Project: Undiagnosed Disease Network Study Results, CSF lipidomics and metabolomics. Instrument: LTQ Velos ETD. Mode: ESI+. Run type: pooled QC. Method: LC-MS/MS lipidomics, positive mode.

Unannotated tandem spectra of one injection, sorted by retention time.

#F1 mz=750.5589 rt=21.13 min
93.988 5
161.123 5
184.074 100
185.077 18
381.103 6
435.351 5
473.202 5
572.503 5
620.270 6
620.370 5

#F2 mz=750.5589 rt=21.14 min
184.060 100
609.627 52
625.650 65
626.665 46
663.378 35
690.968 42
691.710 56
692.540 59
732.813 58
733.601 61

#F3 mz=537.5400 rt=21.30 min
254.248 3
271.275 3
281.296 38
282.280 100
299.306 75
309.327 2
310.311 3
327.338 2
519.526 2
537.538 8

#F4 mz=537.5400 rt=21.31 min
253.287 3
281.306 100
282.259 17
299.308 31
309.356 4
327.342 1
519.544 11

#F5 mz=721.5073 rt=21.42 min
184.059 100
184.971 7
591.241 4
593.482 4
633.354 3
636.451 5
661.517 10
663.257 11
685.271 3
703.361 13

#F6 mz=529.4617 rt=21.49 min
149.050 7
167.064 8
203.064 3
219.166 15
259.142 7
357.309 3
399.324 27
417.337 100
473.393 6
487.472 29

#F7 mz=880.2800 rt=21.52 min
163.061 4
207.069 2
223.064 4
237.080 100
238.080 26
239.076 21
311.099 5
312.100 2
313.096 2

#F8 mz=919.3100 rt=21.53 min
768.684 40
769.705 49
818.770 96
833.790 24
834.710 100
858.784 38
859.745 24
861.769 47
900.825 42
901.807 32

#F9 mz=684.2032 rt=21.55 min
149.045 26
221.085 43
225.043 24
281.052 17
285.010 16
341.019 100
355.071 61
359.029 62
400.985 16
429.090 36

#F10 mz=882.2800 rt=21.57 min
163.061 4
223.065 4
237.080 100
238.080 44
239.076 56
240.078 10
241.073 4
311.100 5
312.097 3
313.096 3

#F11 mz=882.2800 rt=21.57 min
237.035 6
238.065 3
239.035 5
240.182 1
609.272 1
610.352 2
611.218 1
831.276 2
832.423 13
833.223 100

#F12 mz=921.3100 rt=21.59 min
492.303 25
621.562 25
787.709 34
835.735 59
836.657 27
860.190 27
860.951 70
861.765 100
862.702 65
903.860 99

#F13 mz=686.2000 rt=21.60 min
149.045 43
221.085 60
341.019 89
342.019 50
343.016 100
355.071 59
357.069 61
359.030 53
361.027 64
431.088 51

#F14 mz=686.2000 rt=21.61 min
341.006 9
342.009 6
343.024 9
355.146 13
356.085 9
357.074 15
429.101 49
430.097 36
431.080 100
669.683 3

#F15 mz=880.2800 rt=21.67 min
163.061 3
181.071 2
223.064 2
237.080 100
238.080 24
239.076 22
311.097 6
312.100 2
313.095 2
355.068 1

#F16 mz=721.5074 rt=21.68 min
103.109 9
109.124 10
115.092 8
126.830 10
140.184 10
177.869 9
184.073 100
281.225 9
339.057 10
703.990 10

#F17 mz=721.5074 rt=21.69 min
184.146 19
597.602 18
647.492 21
661.279 41
663.415 55
665.544 28
675.133 16
685.449 19
703.580 100
704.475 32

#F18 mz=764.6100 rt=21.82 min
184.024 100
185.065 28
186.026 9
640.567 4
746.668 2
747.605 1

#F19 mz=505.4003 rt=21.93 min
93.020 33
163.015 39
250.210 37
317.942 34
369.250 35
382.318 35
446.276 100
447.287 100

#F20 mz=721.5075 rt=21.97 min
119.958 21
184.074 100
271.010 34
324.184 23
527.353 29
606.993 24
632.974 23

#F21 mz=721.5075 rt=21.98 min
184.096 29
587.257 22
591.466 32
598.520 21
633.486 24
661.454 56
663.388 22
674.840 97
703.628 100
704.535 58

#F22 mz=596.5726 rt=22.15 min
139.933 76
163.992 100
224.045 89
358.775 81
426.734 85
486.283 84

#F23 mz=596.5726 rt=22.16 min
355.351 11
407.315 8
466.680 9
467.400 32
523.209 62
537.153 14
538.521 27
578.598 18
579.592 100
588.169 9

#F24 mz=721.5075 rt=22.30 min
119.978 20
184.073 100
222.085 24
277.134 26
291.238 22
304.253 23
404.259 26
439.045 26
500.844 24
635.341 21

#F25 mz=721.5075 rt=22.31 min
591.570 40
636.397 91
658.456 35
661.371 89
663.517 31
675.701 29
685.656 48
702.996 41
703.640 100
704.620 53

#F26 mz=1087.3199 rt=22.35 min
739.666 100
830.567 28
857.851 33
983.457 29
999.361 39
1002.629 56
1027.726 73
1029.497 65
1044.020 30
1069.600 31

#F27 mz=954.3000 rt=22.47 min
237.068 10
238.074 3
239.140 2
311.105 2
682.293 2
683.270 3
903.031 2
903.773 4
904.597 33
905.306 100

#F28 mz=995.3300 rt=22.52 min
577.395 31
808.412 29
845.103 32
854.548 35
894.056 72
937.084 39
959.879 30
976.960 34
978.029 100
986.375 30

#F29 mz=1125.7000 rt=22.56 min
771.688 5
772.591 6
841.541 5
899.552 33
955.527 77
1011.604 100
1067.672 39
1106.968 4
1107.857 4
1108.800 5

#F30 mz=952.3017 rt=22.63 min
237.030 11
311.148 2
355.033 1
371.155 1
607.234 2
681.190 4
901.668 2
903.185 100
903.888 2
934.671 1
